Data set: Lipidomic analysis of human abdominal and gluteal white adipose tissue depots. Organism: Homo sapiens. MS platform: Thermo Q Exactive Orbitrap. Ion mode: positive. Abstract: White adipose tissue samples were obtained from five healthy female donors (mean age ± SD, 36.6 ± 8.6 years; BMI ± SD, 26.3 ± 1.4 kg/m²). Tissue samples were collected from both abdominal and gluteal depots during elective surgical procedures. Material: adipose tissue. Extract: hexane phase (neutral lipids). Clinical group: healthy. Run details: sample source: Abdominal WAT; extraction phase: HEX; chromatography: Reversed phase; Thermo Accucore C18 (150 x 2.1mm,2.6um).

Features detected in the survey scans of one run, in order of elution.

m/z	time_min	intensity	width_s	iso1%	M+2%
545.4574	18.55	9.0e5	34	46	-
810.7185	18.55	7.7e5	13	-	-
849.7574	18.55	5.0e5	31	-	-
524.4761	18.59	1.5e6	10	-	-
263.2367	18.59	3.7e5	18	-	-
828.7103	18.63	1.4e6	16	64	-
761.6036	18.63	1.2e6	10	-	-
775.6842	18.63	7.5e5	10	-	-
312.3627	18.63	5.4e5	536	-	-
599.5033	18.68	1.1e6	18	38	-
604.5809	18.68	1.0e6	13	-	-
447.2788	18.68	4.2e5	181	-	-
844.8473	18.72	1.4e6	31	-	-
860.7308	18.72	8.3e5	10	-	-
844.6076	18.72	7.9e5	23	-	-
556.4435	18.72	3.9e5	44	-	-
551.5037	18.72	3.7e5	16	-	-
646.3785	18.72	3.6e5	42	-	-
297.2427	18.72	2.9e5	37	-	-
827.7104	18.76	1.3e6	21	-	-
926.8114	18.76	1.2e6	18	-	-
879.7429	18.76	1.1e6	21	-	-
944.8236	18.76	5.2e5	37	-	-
917.8019	18.81	9.1e5	26	-	-
313.3659	18.81	2.0e5	21	-	-
802.7639	18.85	7.9e5	10	-	-
452.3225	18.85	7.7e5	755	-	-
269.2112	18.85	2.1e5	29	-	-
810.7400	18.89	8.0e5	26	-	-
960.6847	18.89	5.5e5	24	-	-
887.7501	18.89	5.0e5	24	-	-
724.6849	18.89	4.7e5	26	-	-
419.2469	18.89	4.3e5	58	-	-
597.4871	18.89	4.3e5	18	-	-
468.3903	18.89	3.9e5	42	-	-
853.7314	18.94	1.3e6	21	-	-
446.2755	18.94	1.2e6	477	-	-
870.8937	18.94	6.7e5	16	-	-
934.6751	18.94	5.4e5	26	-	-
801.6989	18.94	5.2e5	16	-	-
1011.6810	18.94	4.7e5	18	-	-
481.4252	18.94	4.4e5	31	-	-
684.2064	18.94	3.2e5	34	-	-
284.2951	18.94	3.1e5	42	-	-
291.2532	18.94	2.6e5	24	-	-
309.2268	18.94	2.2e5	21	-	-
261.2214	18.94	2.0e5	29	-	-
941.7051	18.98	1.4e6	13	49	-
535.4728	18.98	9.3e5	16	31	-
776.7515	18.98	5.8e5	13	-	-
350.3264	18.98	2.3e5	21	-	-
418.2441	19.02	1.3e6	371	-	-
801.6418	19.02	1.2e6	13	-	-
327.0783	19.02	6.4e5	21	-	-
507.4414	19.02	4.6e5	21	-	-
563.5042	19.02	4.4e5	8	-	-
1144.3652	19.02	4.3e5	10	-	-
430.9143	19.02	4.1e5	24	-	-
327.2533	19.02	2.2e5	21	-	-
750.6973	19.07	5.3e5	34	-	-
329.0052	19.07	4.5e5	47	-	-
419.3162	19.07	3.3e5	34	-	-
327.3818	19.07	3.0e5	465	-	-
396.3668	19.07	2.5e5	21	-	-
357.1472	19.07	2.4e5	18	-	-
827.6567	19.11	1.3e6	18	75	-
931.7013	19.11	5.8e5	13	-	-
327.0082	19.11	4.5e5	31	-	-
362.9265	19.11	4.1e5	24	-	-
570.4585	19.11	4.0e5	44	-	-
474.3069	19.11	3.3e5	373	-	-
905.7483	19.11	3.1e5	18	-	-
413.2669	19.11	3.1e5	16	-	-
283.2633	19.11	2.9e5	29	-	-
561.4875	19.11	2.8e5	26	-	-
540.4470	19.11	1.9e5	16	-	-
879.6820	19.15	1.3e6	16	62	-
509.4572	19.15	1.2e6	10	22	-
905.6951	19.15	7.5e5	16	-	-
517.4298	19.15	3.3e5	42	-	-
498.9021	19.15	2.9e5	13	-	-
654.3338	19.15	2.5e5	16	-	-
778.7674	19.20	1.2e6	10	-	-
995.7278	19.20	7.6e5	13	-	-
999.8220	19.20	6.3e5	13	-	-
937.8033	19.20	5.7e5	16	-	-
680.4790	19.20	5.1e5	26	-	-
941.7955	19.20	4.5e5	10	-	-
267.1956	19.20	3.8e5	26	-	-
423.1991	19.20	2.9e5	29	-	-
447.3471	19.20	1.9e5	16	-	-
975.8211	19.24	1.2e6	26	66	33
776.7139	19.24	4.3e5	10	-	-
877.8014	19.29	7.6e5	26	-	-
259.1539	19.29	3.2e5	31	-	-
895.8131	19.37	9.8e5	10	-	-
945.7154	19.42	9.1e5	21	-	-
880.7314	19.42	7.7e5	16	-	-
526.4320	19.42	5.3e5	99	-	-
820.8664	19.46	1.6e6	24	-	-
